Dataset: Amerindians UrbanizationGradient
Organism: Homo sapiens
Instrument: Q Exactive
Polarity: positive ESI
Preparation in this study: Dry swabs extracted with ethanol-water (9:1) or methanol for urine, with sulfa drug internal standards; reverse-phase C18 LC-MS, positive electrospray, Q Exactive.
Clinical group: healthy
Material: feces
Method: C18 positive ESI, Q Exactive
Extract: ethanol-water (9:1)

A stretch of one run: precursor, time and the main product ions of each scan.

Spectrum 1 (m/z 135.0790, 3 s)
Masse 93.0448, Int. 999; Masse 94.0526, Int. 794; Masse 135.0791, Int. 636; Masse 84.0319, Int. 118; Masse 107.0855, Int. 38; Masse 95.0609, Int. 30; Masse 83.0242, Int. 29; Masse 56.0374, Int. 26

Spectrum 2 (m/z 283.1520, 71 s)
Masse 283.1518, Int. 999; Masse 57.0704, Int. 112; Masse 69.0702, Int. 105; Masse 112.0870, Int. 98; Masse 95.0855, Int. 91; Masse 81.0701, Int. 85; Masse 71.0859, Int. 85; Masse 83.0857, Int. 77;
Masse 135.1169, Int. 77; Masse 84.0809, Int. 70

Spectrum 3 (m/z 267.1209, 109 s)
Masse 267.1201, Int. 999; Masse 209.1174, Int. 47; Masse 84.0809, Int. 38; Masse 249.1499, Int. 37; Masse 137.0601, Int. 35; Masse 185.0813, Int. 34; Masse 70.0655, Int. 31; Masse 109.0648, Int. 31;
Masse 72.0811, Int. 30; Masse 99.0441, Int. 30

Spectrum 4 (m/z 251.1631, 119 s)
Masse 95.0855, Int. 999; Masse 133.1012, Int. 889; Masse 93.0699, Int. 791; Masse 107.0854, Int. 742; Masse 81.0700, Int. 736; Masse 233.1506, Int. 662; Masse 105.0699, Int. 579; Masse 145.1012, Int. 563;
Masse 169.1222, Int. 519; Masse 132.0478, Int. 490

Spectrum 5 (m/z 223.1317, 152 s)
Masse 223.1307, Int. 999; Masse 95.0855, Int. 63; Masse 163.1118, Int. 57; Masse 107.0856, Int. 52; Masse 93.0700, Int. 47; Masse 205.1219, Int. 47; Masse 81.0701, Int. 47; Masse 178.0859, Int. 46;
Masse 123.0805, Int. 44; Masse 134.0963, Int. 43

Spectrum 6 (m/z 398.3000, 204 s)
Masse 398.3056, Int. 999; Masse 125.0962, Int. 117; Masse 70.0655, Int. 117; Masse 81.0701, Int. 107; Masse 95.0856, Int. 90; Masse 126.0914, Int. 89; Masse 107.0856, Int. 82; Masse 83.0857, Int. 74;
Masse 93.0700, Int. 74; Masse 88.0758, Int. 71

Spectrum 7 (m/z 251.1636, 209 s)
Masse 251.1620, Int. 999; Masse 233.1519, Int. 125; Masse 81.0700, Int. 113; Masse 107.0856, Int. 107; Masse 93.0699, Int. 102; Masse 95.0856, Int. 98; Masse 121.1011, Int. 95; Masse 105.0700, Int. 90;
Masse 133.1013, Int. 84; Masse 145.1011, Int. 81

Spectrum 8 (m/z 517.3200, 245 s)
Masse 517.3160, Int. 999; Masse 142.1227, Int. 193; Masse 95.0856, Int. 183; Masse 125.0961, Int. 163; Masse 81.0701, Int. 162; Masse 99.0441, Int. 154; Masse 93.0700, Int. 134; Masse 107.0857, Int. 128;
Masse 133.1011, Int. 128; Masse 121.1011, Int. 127

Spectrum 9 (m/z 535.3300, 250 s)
Masse 535.3270, Int. 999; Masse 81.0701, Int. 193; Masse 95.0856, Int. 158; Masse 125.0961, Int. 131; Masse 107.0855, Int. 128; Masse 419.2405, Int. 126; Masse 93.0700, Int. 117; Masse 133.1012, Int. 110;
Masse 119.0854, Int. 103; Masse 109.1014, Int. 98

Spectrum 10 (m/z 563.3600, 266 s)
Masse 563.3563, Int. 999; Masse 95.0855, Int. 169; Masse 81.0701, Int. 157; Masse 125.0962, Int. 156; Masse 180.1018, Int. 148; Masse 107.0856, Int. 131; Masse 93.0701, Int. 111; Masse 83.0857, Int. 106;
Masse 189.1129, Int. 104; Masse 109.1012, Int. 101

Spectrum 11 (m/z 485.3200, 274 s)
Masse 95.0857, Int. 999; Masse 81.0701, Int. 959; Masse 133.1012, Int. 715; Masse 93.0700, Int. 714; Masse 107.0856, Int. 712; Masse 205.1589, Int. 702; Masse 121.1011, Int. 699; Masse 151.1117, Int. 622;
Masse 119.0855, Int. 617; Masse 187.1482, Int. 615

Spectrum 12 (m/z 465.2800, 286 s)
Masse 81.0701, Int. 999; Masse 95.0856, Int. 999; Masse 93.0700, Int. 883; Masse 107.0856, Int. 792; Masse 135.1169, Int. 677; Masse 119.0855, Int. 674; Masse 121.1012, Int. 659; Masse 133.1012, Int. 641;
Masse 109.1013, Int. 552; Masse 151.0754, Int. 551

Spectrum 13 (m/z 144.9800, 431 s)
Masse 121.9661, Int. 999; Masse 62.9295, Int. 171; Masse 103.9555, Int. 101; Masse 144.9821, Int. 77

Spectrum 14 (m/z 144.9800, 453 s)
Masse 121.9662, Int. 999; Masse 62.9295, Int. 172; Masse 103.9556, Int. 107; Masse 144.9822, Int. 76
